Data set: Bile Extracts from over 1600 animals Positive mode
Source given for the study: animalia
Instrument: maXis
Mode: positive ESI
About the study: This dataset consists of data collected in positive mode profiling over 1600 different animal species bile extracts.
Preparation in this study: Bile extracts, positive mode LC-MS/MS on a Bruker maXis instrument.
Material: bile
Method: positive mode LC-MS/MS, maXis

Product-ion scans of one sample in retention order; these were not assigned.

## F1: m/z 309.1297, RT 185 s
290.176=100; 292.158=47; 262.178=33; 291.176=24; 262.145=23; 126.020=22; 193.117=20; 291.120=17; 247.133=15; 274.114=15; 275.138=15; 272.161=14; 274.161=13; 274.138=12; 179.079=12; 263.147=12; 293.162=12; 117.072=11; 246.153=11; 291.083=11; 229.119=11; 216.134=10

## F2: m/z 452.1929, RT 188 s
130.049=100; 162.021=84; 219.134=25; 251.108=25; 138.018=21; 120.010=21; 201.127=18; 112.037=16; 217.120=16; 120.993=14; 131.053=14; 163.023=12; 209.150=12; 167.143=12; 255.153=11; 173.134=10; 161.988=10; 233.101=10; 223.110=10; 164.018=9; 205.104=9; 237.141=9

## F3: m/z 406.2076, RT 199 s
136.060=100; 137.046=40; 406.209=11; 388.189=5; 235.130=3; 189.125=3; 199.113=3; 107.053=2; 217.117=2; 253.146=2; 138.049=2; 175.109=2; 143.067=2; 171.118=2

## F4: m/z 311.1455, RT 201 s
311.145=100; 309.187=80; 252.158=66; 291.175=58; 263.182=25; 292.161=18; 253.166=13; 309.129=13; 206.150=9; 262.177=9; 294.171=9; 273.165=8; 249.171=8; 105.067=7; 308.174=7; 290.174=7; 274.149=6; 291.124=6; 264.188=6; 159.120=5; 249.118=5; 220.139=5

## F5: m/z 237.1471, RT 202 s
218.153=100; 121.088=47; 190.159=35; 219.159=17; 119.081=13; 145.097=12; 135.083=11; 134.098=11; 220.158=10; 131.084=9; 163.142=8; 109.060=7; 122.092=7; 162.058=7; 161.093=6; 175.103=6; 122.058=6; 97.065=6; 162.091=6; 141.074=5; 113.060=5; 145.062=5

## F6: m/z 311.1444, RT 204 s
252.159=100; 311.146=22; 206.151=18; 253.163=15; 292.161=15; 291.180=11; 309.129=10; 294.169=9; 309.183=8; 274.155=6; 181.086=5; 293.138=5; 234.153=5; 294.132=4; 293.166=3; 178.083=3; 275.158=3; 196.099=3; 207.155=3; 266.176=3; 129.066=3; 121.101=2

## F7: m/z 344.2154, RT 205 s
344.217=100; 158.116=62; 140.106=21; 184.135=15; 158.095=15; 175.104=12; 326.208=12; 159.122=10; 328.212=9; 214.152=8; 235.136=8; 217.121=7; 253.138=7; 187.114=7; 189.131=7; 327.200=6; 235.100=5; 241.091=5; 284.145=5; 328.171=5; 279.091=5; 161.076=4

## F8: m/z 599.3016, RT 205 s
311.145=100; 313.161=90; 309.128=16; 312.148=14; 328.209=8; 293.135=6; 181.085=6; 255.155=6; 314.168=6; 329.128=5; 330.120=4; 307.111=4; 209.155=4; 291.121=4; 347.137=3; 308.141=3; 296.149=3; 312.102=3; 297.147=3; 294.135=2; 217.125=2; 339.138=2

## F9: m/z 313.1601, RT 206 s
313.161=100; 252.159=67; 311.142=20; 206.150=19; 297.121=11; 253.158=10; 245.067=10; 294.163=9; 293.126=7; 293.161=7; 184.130=6; 235.156=6; 117.068=6; 280.150=5; 278.142=5; 167.082=5; 131.087=5; 263.043=5; 187.107=5; 263.086=5; 163.071=5; 175.104=5

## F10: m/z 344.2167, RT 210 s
344.213=100; 102.054=35; 158.094=34; 326.203=26; 271.164=14; 271.118=13; 125.101=13; 171.121=12; 189.124=12; 107.052=11; 327.178=11; 218.122=10; 342.177=10; 191.100=10; 235.142=10; 99.076=10; 259.064=10; 233.115=10; 141.061=10; 107.077=9; 123.050=9; 225.147=9

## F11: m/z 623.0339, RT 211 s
623.033=100; 540.007=98; 477.991=39; 558.019=34; 475.990=23; 393.971=20; 455.991=18; 415.975=15; 541.011=14; 331.954=12; 413.972=11; 351.958=7; 289.944=7; 335.149=7; 287.947=6; 457.979=6; 311.147=5; 478.987=5; 329.962=5; 318.137=4; 353.951=4; 373.965=4

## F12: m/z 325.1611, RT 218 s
306.181=100; 260.175=28; 288.168=24; 307.183=17; 278.184=13; 270.168=12; 325.163=12; 178.096=6; 177.090=4; 190.095=4; 289.174=3; 261.174=3; 137.071=3; 232.177=3; 198.144=2; 279.185=2; 308.192=2; 323.142=2; 216.133=2

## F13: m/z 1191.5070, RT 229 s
480.277=100; 462.263=87; 498.288=74; 481.281=31; 1031.593=29; 516.300=26; 499.295=23; 463.268=20; 1032.588=17; 1013.590=10; 337.252=10; 464.265=9; 1111.553=9; 1033.601=8; 1112.551=8; 482.278=8; 517.302=7; 1014.592=6; 500.276=5; 480.173=5; 499.235=5; 596.259=5

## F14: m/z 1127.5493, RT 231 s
478.260=100; 514.282=90; 460.251=86; 496.276=86; 532.298=79; 462.261=63; 480.267=54; 479.258=46; 498.286=31; 497.275=30; 516.291=26; 533.305=24; 514.225=23; 515.290=22; 481.273=22; 335.236=19; 530.279=18; 536.260=17; 461.238=16; 463.242=14; 1047.592=14; 499.296=12

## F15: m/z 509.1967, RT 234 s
130.048=100; 237.130=33; 222.185=21; 255.137=18; 328.158=17; 209.134=15; 330.168=14; 162.020=12; 139.020=11; 213.128=11; 126.021=11; 362.142=10; 195.120=8; 211.147=8; 203.142=7; 97.009=6; 161.131=6; 223.183=5; 153.037=5; 331.173=4; 175.146=4; 112.038=4

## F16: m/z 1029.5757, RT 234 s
462.265=100; 480.275=50; 498.286=36; 463.269=27; 516.296=14; 481.279=13; 337.251=11; 499.290=9; 478.261=6; 464.267=6; 514.283=4; 517.300=4; 460.249=4; 482.278=3; 496.272=3; 338.254=3; 500.287=2

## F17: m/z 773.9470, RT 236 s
462.266=100; 480.276=43; 463.269=30; 498.287=28; 337.251=15; 481.280=13; 516.297=11; 499.289=9; 464.267=9; 338.254=4; 482.277=4; 517.299=3; 500.287=3; 319.241=3

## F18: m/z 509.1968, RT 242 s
130.048=100; 237.130=52; 255.138=20; 209.136=19; 126.021=18; 328.157=18; 330.169=16; 222.186=14; 362.140=14; 139.020=13; 203.144=11; 238.130=11; 195.121=11; 213.132=10; 210.141=8; 329.157=7; 153.038=7; 97.010=7; 161.126=6; 175.150=5; 111.028=5; 211.148=5

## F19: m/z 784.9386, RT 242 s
462.266=100; 538.280=71; 480.277=39; 463.270=30; 539.283=22; 498.286=21; 337.254=15; 520.267=14; 481.280=10; 464.271=9; 516.299=8; 502.259=8; 413.267=8; 499.292=7; 540.287=6; 338.259=5; 521.269=5; 484.249=4; 395.256=4; 319.239=4; 482.274=3; 148.006=3

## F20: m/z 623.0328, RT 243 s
540.005=100; 623.031=96; 477.988=38; 558.017=32; 475.995=22; 393.971=21; 455.988=17; 413.975=15; 415.972=14; 541.010=13; 331.951=11; 351.957=9; 289.945=8; 457.986=7; 373.965=5; 290.929=5; 269.937=5; 287.947=5; 559.019=5; 395.968=5; 333.949=5; 125.990=4

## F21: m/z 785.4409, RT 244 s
462.266=100; 538.278=88; 480.275=46; 498.289=28; 539.282=27; 463.268=27; 520.268=20; 337.251=14; 481.282=11; 502.262=8; 540.281=8; 464.266=8; 516.299=8; 413.264=8; 521.276=6; 499.288=5; 338.255=5; 484.250=4; 395.251=4; 503.264=4; 482.286=3; 319.236=2

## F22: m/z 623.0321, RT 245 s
540.006=100; 623.031=92; 477.987=38; 558.019=31; 393.971=23; 475.994=22; 455.985=21; 413.977=14; 415.968=14; 541.010=13; 331.954=12; 351.959=8; 289.942=8; 457.982=7; 353.953=6; 269.937=5; 478.987=5; 395.969=5; 329.959=5; 373.966=4; 287.944=4; 333.952=4

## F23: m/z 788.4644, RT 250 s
462.265=100; 463.270=33; 337.251=32; 480.277=20; 538.280=19; 464.265=10; 502.259=10; 520.267=10; 338.255=8; 319.241=8; 539.286=7; 413.265=7; 498.287=6; 481.281=6; 484.250=5; 126.019=5; 148.003=5; 395.254=5; 521.274=5; 227.141=4; 208.064=3; 503.259=3

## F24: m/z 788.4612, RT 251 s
462.266=100; 337.253=33; 463.270=32; 538.280=25; 480.275=20; 520.269=13; 464.263=12; 502.260=12; 539.281=10; 481.282=9; 413.262=9; 338.254=9; 319.243=8; 484.249=7; 498.288=6; 395.257=6; 521.272=5; 503.262=5; 126.021=5; 148.002=5; 227.142=4; 540.278=4

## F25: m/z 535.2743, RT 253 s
462.265=100; 148.003=57; 484.245=47; 337.249=44; 502.257=43; 463.269=40; 413.267=35; 395.255=33; 520.262=25; 319.245=13; 500.207=13; 338.259=11; 227.144=11; 213.162=10; 359.231=10; 464.260=10; 518.226=9; 208.065=8; 480.271=7; 462.188=7; 209.130=6; 501.216=6

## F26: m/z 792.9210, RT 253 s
462.264=100; 480.273=37; 463.270=36; 337.251=20; 538.277=20; 464.267=13; 481.278=11; 498.288=10; 500.213=7; 338.256=7; 520.274=6; 539.279=6; 516.292=5; 560.267=5; 482.283=4; 554.243=4; 499.289=4; 501.209=3; 539.236=3; 502.255=3; 500.285=3; 560.214=3

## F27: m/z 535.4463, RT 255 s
462.265=100; 535.444=70; 484.248=65; 148.003=62; 502.259=46; 413.264=45; 337.253=35; 395.254=32; 463.268=32; 520.271=30; 500.215=15; 213.164=11; 338.260=11; 100.077=11; 480.272=11; 319.238=10; 126.021=10; 464.273=10; 227.140=9; 518.217=9; 503.262=8; 485.255=7

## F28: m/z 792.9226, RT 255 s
462.265=100; 463.272=35; 538.281=32; 480.275=30; 337.252=22; 498.289=19; 481.278=17; 464.268=13; 539.281=12; 554.253=9; 338.252=8; 500.202=7; 499.290=7; 560.266=7; 319.241=5; 502.258=5; 560.219=5; 516.296=5; 413.268=5; 465.261=5; 518.222=5; 482.273=4

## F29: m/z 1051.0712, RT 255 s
538.281=100; 462.264=41; 498.282=31; 480.272=26; 539.288=21; 516.301=18; 463.274=13; 1031.595=12; 499.292=12; 481.282=9; 520.265=9; 517.303=7; 1032.612=6; 540.287=6; 500.295=5; 1033.533=4; 538.134=3; 464.268=3; 337.251=3; 560.262=3; 482.291=3; 521.270=3

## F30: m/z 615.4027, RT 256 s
535.444=100; 517.435=47; 536.447=37; 100.074=16; 518.434=14; 499.421=9; 481.413=6; 537.457=6; 117.098=6; 519.445=4; 365.322=3; 500.427=3

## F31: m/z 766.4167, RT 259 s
538.282=100; 520.269=68; 502.259=60; 484.246=46; 413.263=40; 148.004=34; 395.253=34; 539.280=29; 521.273=23; 462.267=19; 503.261=18; 540.284=12; 554.245=12; 485.250=11; 414.271=11; 396.252=9; 463.273=8; 522.269=7; 504.263=7; 337.254=7; 359.233=4; 486.249=4

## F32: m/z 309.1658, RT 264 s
309.165=100; 291.160=23; 291.129=15; 259.122=11; 307.183=11; 131.083=9; 285.104=9; 251.114=9; 290.177=9; 292.168=9; 262.135=8; 143.082=7; 262.164=7; 187.111=6; 259.087=6; 105.069=6; 255.050=6; 272.167=6; 267.079=6; 179.087=5; 123.928=5; 109.104=5

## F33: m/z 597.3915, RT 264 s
499.423=100; 309.165=56; 500.428=35; 100.074=25; 310.171=11; 517.437=10; 501.434=7; 597.395=6; 291.156=6; 518.436=3; 117.102=3; 311.172=3

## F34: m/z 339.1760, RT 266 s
339.175=100; 307.150=13; 117.059=6; 147.101=6; 201.126=6; 197.131=6; 273.161=6; 337.168=5; 107.036=5; 151.077=5; 186.149=5; 337.208=5; 154.118=5; 319.192=5; 190.912=4; 145.096=4; 301.154=4; 321.162=4; 239.132=4; 133.143=4; 169.103=4; 207.124=4

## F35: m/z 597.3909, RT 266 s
499.425=100; 309.166=45; 500.427=31; 100.076=26; 341.191=16; 597.391=14; 340.173=13; 277.145=12; 343.156=11; 339.179=9; 517.433=9; 310.170=8; 499.345=8; 381.316=7; 345.161=7; 311.144=6; 481.417=5; 221.157=5; 325.152=5; 369.163=5; 291.153=5; 500.351=5

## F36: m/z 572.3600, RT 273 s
474.392=100; 475.395=30; 572.364=15; 367.334=14; 161.132=10; 492.404=10; 163.147=6; 257.226=5; 149.131=5; 368.338=5; 147.116=5; 175.149=5; 476.404=4; 203.179=4; 135.113=4; 215.178=4; 283.242=4; 501.438=3; 493.405=3; 189.160=3; 121.099=3; 217.193=3

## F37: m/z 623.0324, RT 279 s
623.031=100; 540.005=96; 477.989=38; 558.016=33; 475.994=25; 393.969=21; 455.987=19; 415.973=14; 413.976=13; 541.008=13; 331.954=11; 351.961=8; 289.942=7; 457.983=6; 125.990=5; 353.954=5; 287.947=5; 478.989=5; 395.967=5; 559.022=4; 269.936=4; 291.941=4

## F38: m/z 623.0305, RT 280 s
540.006=100; 623.032=97; 477.990=41; 558.018=34; 393.970=24; 475.992=23; 455.987=20; 413.976=15; 415.972=15; 541.009=14; 331.952=12; 351.958=10; 289.944=6; 457.983=6; 287.949=6; 478.985=6; 291.936=6; 373.964=5; 269.938=5; 290.928=5; 333.949=5; 395.967=5

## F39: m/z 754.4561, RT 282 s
464.281=100; 465.285=32; 339.265=13; 466.284=10; 482.294=7; 321.257=4; 126.019=4; 215.180=4; 500.305=4; 340.271=3; 354.173=3; 208.064=3; 382.203=3; 483.296=2

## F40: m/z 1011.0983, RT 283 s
522.286=100; 500.303=92; 464.281=87; 482.293=50; 523.291=31; 501.307=29; 465.285=24; 462.268=14; 483.295=13; 999.606=13; 498.286=12; 480.275=10; 524.288=9; 466.281=8; 502.307=7; 504.279=7; 1000.612=6; 516.305=6; 1001.587=4; 516.274=4; 484.302=3; 464.160=3

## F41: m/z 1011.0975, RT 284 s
464.283=100; 522.285=94; 500.305=86; 482.293=53; 523.287=34; 465.287=31; 501.307=26; 462.268=19; 480.279=12; 498.287=11; 483.298=11; 999.604=10; 466.287=10; 524.286=9; 502.314=8; 504.277=8; 516.298=7; 1000.610=7; 505.275=3; 525.281=3; 484.294=3; 397.273=3

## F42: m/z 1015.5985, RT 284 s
464.282=100; 462.266=40; 465.284=32; 522.287=26; 482.292=23; 500.302=18; 480.274=16; 523.289=12; 466.284=10; 498.292=10; 504.274=10; 463.275=9; 483.293=8; 501.298=7; 337.250=6; 481.282=6; 524.286=5; 505.281=4; 397.270=4; 516.295=4; 486.271=3; 502.307=3

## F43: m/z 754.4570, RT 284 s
464.281=100; 465.284=29; 339.266=11; 466.284=9; 482.292=6; 126.020=3; 340.269=3; 215.177=3; 321.255=3; 354.176=3; 500.302=2; 382.204=2; 208.064=2; 328.154=2

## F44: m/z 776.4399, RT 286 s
464.282=100; 504.276=100; 522.286=97; 486.262=72; 397.272=40; 505.277=30; 465.288=27; 523.288=27; 148.003=26; 487.266=25; 339.267=12; 398.272=12; 466.279=11; 544.275=11; 475.341=9; 524.292=9; 506.272=8; 462.255=7; 126.019=7; 488.267=6; 457.331=6; 500.309=6

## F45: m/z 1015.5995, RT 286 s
464.281=100; 462.268=40; 465.285=33; 500.303=21; 522.286=20; 482.292=18; 480.281=17; 463.271=12; 498.287=10; 466.284=9; 523.288=8; 483.289=8; 501.307=7; 504.277=6; 337.254=6; 481.283=4; 339.263=4; 516.300=4; 524.286=3; 538.279=3; 397.271=3; 499.286=3

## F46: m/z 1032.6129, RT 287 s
464.282=100; 500.303=30; 465.286=30; 482.292=26; 466.282=9; 501.308=9; 483.294=7; 522.283=3; 339.268=3; 484.291=2

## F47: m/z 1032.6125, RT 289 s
464.281=100; 500.303=32; 465.286=30; 482.292=27; 501.306=10; 466.284=9; 483.294=7; 339.267=3; 502.306=2; 484.296=2; 497.292=2

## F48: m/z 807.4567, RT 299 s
551.287=100; 331.142=68; 313.131=53; 552.292=33; 295.120=10; 332.146=9; 553.296=9; 554.250=7; 314.133=7; 287.151=7; 349.156=6; 555.246=3; 354.156=3; 475.337=3; 336.148=3; 301.135=3; 333.138=2

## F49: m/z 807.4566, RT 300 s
551.287=100; 331.144=76; 313.131=61; 552.292=27; 554.247=20; 332.144=18; 553.305=12; 314.134=10; 295.121=9; 457.325=8; 349.147=8; 552.217=7; 323.120=7; 287.128=7; 555.259=6; 301.137=6; 325.128=6; 475.338=5; 287.158=5; 333.156=5; 555.200=4; 354.141=4

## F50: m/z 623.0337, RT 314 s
623.033=100; 540.005=99; 477.987=42; 558.018=30; 393.968=24; 455.989=23; 475.995=20; 541.008=16; 415.974=16; 413.977=15; 351.955=9; 331.950=9; 457.988=8; 327.159=8; 333.943=6; 125.993=6; 317.174=6; 559.017=5; 269.932=5; 287.947=5; 289.939=5; 126.020=5

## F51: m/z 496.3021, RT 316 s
324.289=100; 264.268=41; 325.291=24; 282.279=9; 265.272=9; 306.274=3; 184.072=3; 342.302=3; 326.297=2; 436.284=2

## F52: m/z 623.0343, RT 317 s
540.008=100; 623.031=96; 477.989=37; 558.018=30; 393.970=20; 455.988=18; 475.997=18; 331.954=16; 415.974=15; 413.982=14; 541.007=10; 287.947=7; 289.938=7; 351.957=7; 457.982=7; 478.986=5; 373.962=5; 290.922=5; 621.418=5; 291.932=5; 395.971=5; 353.965=4

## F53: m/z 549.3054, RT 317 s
549.303=100; 305.168=76; 293.137=57; 279.153=54; 295.151=44; 291.157=35; 547.292=29; 267.156=22; 306.176=19; 275.124=17; 307.183=12; 303.173=11; 292.164=9; 280.154=8; 135.082=8; 294.136=8; 277.135=7; 305.091=7; 173.086=7; 199.164=6; 105.070=6; 268.154=6

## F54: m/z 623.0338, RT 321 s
540.006=100; 623.034=95; 477.988=41; 558.018=35; 393.969=25; 475.993=23; 455.986=20; 413.975=17; 415.977=16; 331.959=14; 541.011=14; 351.961=8; 457.978=7; 289.941=6; 329.960=6; 478.988=5; 269.935=5; 291.941=5; 287.942=5; 373.955=5; 353.958=5; 559.026=4

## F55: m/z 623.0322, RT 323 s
623.032=100; 540.006=96; 477.987=34; 558.016=34; 455.990=25; 393.972=24; 475.994=22; 413.980=16; 541.008=16; 331.951=12; 351.955=11; 415.970=11; 289.942=8; 457.984=6; 478.984=6; 352.946=6; 287.946=5; 416.960=5; 333.942=5; 349.965=5; 290.922=5; 353.954=5

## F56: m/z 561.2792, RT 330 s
142.936=100; 291.151=24; 441.317=17; 305.156=12; 184.071=10; 144.929=10; 559.304=10; 559.261=9; 219.139=9; 279.141=9; 303.155=9; 292.160=8; 148.000=8; 121.064=8; 339.210=7; 442.332=7; 147.106=7; 169.079=7; 191.127=7; 360.156=7; 174.997=6; 307.192=6

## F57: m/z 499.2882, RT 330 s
326.304=100; 266.283=38; 327.307=30; 323.253=20; 464.283=13; 284.292=8; 267.281=8; 199.020=7; 308.294=7; 208.062=6; 339.268=5; 323.220=5; 324.260=4; 215.166=4; 109.102=4; 321.251=4; 328.309=4; 126.016=3; 135.116=3; 211.143=3; 225.164=3; 159.117=3

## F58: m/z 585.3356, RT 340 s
315.153=100; 317.170=17; 316.157=15; 293.172=5; 318.175=2

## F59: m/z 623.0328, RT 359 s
540.006=100; 623.032=93; 477.989=50; 558.019=36; 393.972=24; 455.986=23; 475.995=22; 413.979=16; 415.973=14; 541.011=14; 331.954=14; 341.165=10; 351.960=9; 337.236=8; 307.186=8; 287.952=7; 289.946=7; 204.975=6; 288.929=6; 478.984=6; 290.924=6; 457.988=6

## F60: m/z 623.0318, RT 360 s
540.007=100; 623.032=98; 558.016=38; 477.987=36; 393.968=26; 475.991=26; 455.985=24; 541.007=15; 415.968=14; 413.977=14; 331.950=12; 351.958=8; 337.232=8; 290.933=7; 291.936=6; 478.984=6; 267.944=5; 395.962=5; 289.940=5; 287.938=5; 353.958=5; 329.961=5
